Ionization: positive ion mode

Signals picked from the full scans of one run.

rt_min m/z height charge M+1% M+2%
19.26 302.846 1.4e1 - - -
19.26 382.852 1.0e1 - - -
19.28 300.865 1.3e1 - - -
19.28 295.877 1.2e1 - - -
19.28 444.754 1.1e1 - - -
19.28 120.944 7.1e0 - - -
19.28 372.772 7.1e0 - - -
19.30 304.862 1.9e1 - - -
19.30 108.965 1.8e1 - - -
19.30 403.747 1.5e1 - - -
19.30 106.993 1.1e1 - - -
19.30 153.957 1.0e1 - - -
19.30 282.065 5.4e0 - - -
19.32 339.825 1.3e1 - - -
19.32 100.977 1.3e1 - - -
19.35 130.972 1.9e1 - - -
19.35 446.767 9.4e0 - - -
19.35 584.644 6.1e0 - - -
19.37 287.851 2.4e1 - - -
19.37 117.985 2.2e1 - - -
19.37 163.100 1.1e1 - - -
19.37 248.865 9.8e0 - - -
19.40 256.857 1.0e1 - - -
19.44 433.743 1.7e1 - - -
